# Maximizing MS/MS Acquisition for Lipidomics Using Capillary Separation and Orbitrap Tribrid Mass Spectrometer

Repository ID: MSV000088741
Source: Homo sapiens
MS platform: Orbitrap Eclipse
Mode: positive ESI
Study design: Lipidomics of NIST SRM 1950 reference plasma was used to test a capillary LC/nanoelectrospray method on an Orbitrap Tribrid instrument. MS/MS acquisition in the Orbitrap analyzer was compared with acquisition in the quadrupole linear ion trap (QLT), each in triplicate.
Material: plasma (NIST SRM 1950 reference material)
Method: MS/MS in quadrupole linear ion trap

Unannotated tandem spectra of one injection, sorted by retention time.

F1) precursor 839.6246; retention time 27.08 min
85.9921=0.089; 183.9951=1.000; 185.0540=0.243; 186.0730=0.110; 562.4221=0.033; 657.5021=0.052; 781.5240=0.082

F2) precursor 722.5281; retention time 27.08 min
81.1041=0.052; 146.9420=0.761; 495.2250=0.113; 496.3410=0.099; 540.4160=0.104; 540.7330=0.047; 551.3210=0.178; 552.3311=0.094; 577.5450=0.434; 599.5941=1.000
607.3190=0.183; 608.4150=0.097; 663.4911=0.064; 664.4540=0.132

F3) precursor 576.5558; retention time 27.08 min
66.9660=0.068; 70.9890=0.134; 81.0431=0.143; 88.9850=0.264; 95.1190=0.218; 107.1210=0.070; 109.0111=0.099; 123.0701=0.057; 133.1071=0.243; 195.0941=1.000
202.0921=0.048; 263.1911=0.071; 386.8631=0.092; 512.9720=0.047

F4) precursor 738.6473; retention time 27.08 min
81.1151=0.033; 86.0981=0.038; 91.0810=0.034; 93.0881=0.030; 119.1040=0.041; 121.0630=0.031; 129.0880=0.031; 184.0990=1.000; 203.1871=0.061; 269.1891=0.036
280.2780=0.070; 293.3020=0.037; 361.2550=0.425; 378.3500=0.199

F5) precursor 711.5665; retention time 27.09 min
95.0480=0.030; 225.2030=0.031; 236.1741=0.034; 252.1661=0.035; 264.3240=0.373; 265.2880=0.298; 531.5760=0.032; 533.5790=0.038; 549.6530=0.038; 570.5850=1.000

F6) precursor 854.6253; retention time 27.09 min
104.0390=0.037; 146.9600=0.067; 184.0621=1.000; 284.0310=0.032; 502.3990=0.104; 504.4750=0.033; 671.6080=0.169; 795.4440=0.066; 808.6470=0.059

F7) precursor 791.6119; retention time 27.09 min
86.0741=0.098; 121.0290=0.087; 163.9540=0.144; 184.0531=1.000; 185.0921=0.363; 186.0311=0.350; 187.0630=0.101; 314.3130=0.192; 315.3410=0.216; 608.4891=0.103
628.5891=0.097; 650.6320=0.605; 732.5380=0.234; 748.5101=0.163

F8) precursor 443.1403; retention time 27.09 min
56.9520=0.077; 71.0250=0.113; 121.1320=0.063; 139.1060=0.160; 149.0431=0.035; 185.0170=0.317; 203.1290=1.000; 240.0590=0.038; 315.3320=0.030

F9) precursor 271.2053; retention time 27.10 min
54.9390=0.427; 56.9061=0.595; 71.0971=0.387; 81.0981=0.452; 88.1020=0.586; 95.0680=0.280; 142.0320=1.000; 147.0421=0.740; 159.1190=0.459; 197.1620=0.303
201.1591=0.254; 211.0001=0.293; 229.1330=0.648; 253.2380=0.261

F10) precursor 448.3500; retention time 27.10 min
56.9290=0.175; 71.0310=0.344; 73.0270=0.150; 85.0771=0.310; 98.9590=0.167; 100.8941=0.142; 133.0531=0.199; 142.1190=0.242; 148.9980=1.000; 149.9040=0.366
171.1990=0.292; 199.0930=0.248; 359.9680=0.352; 361.8770=0.639

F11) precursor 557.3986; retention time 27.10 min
135.0460=0.091; 148.8530=0.081; 215.8470=0.075; 218.9011=0.080; 239.1990=0.084; 276.8910=0.106; 294.9550=0.081; 314.1820=0.129; 333.1510=0.359; 341.0480=0.130
389.2010=0.606; 445.3270=1.000; 501.3711=0.744; 528.9340=0.077

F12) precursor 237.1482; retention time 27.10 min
58.9880=1.000; 81.0400=0.555; 95.0510=0.894; 97.1280=0.499; 105.0351=0.573; 107.0760=0.826; 121.0160=0.638; 137.0151=0.593; 149.0671=0.557; 161.1500=0.554
179.1330=0.521; 195.0680=0.624; 219.0660=0.681; 220.0490=0.863
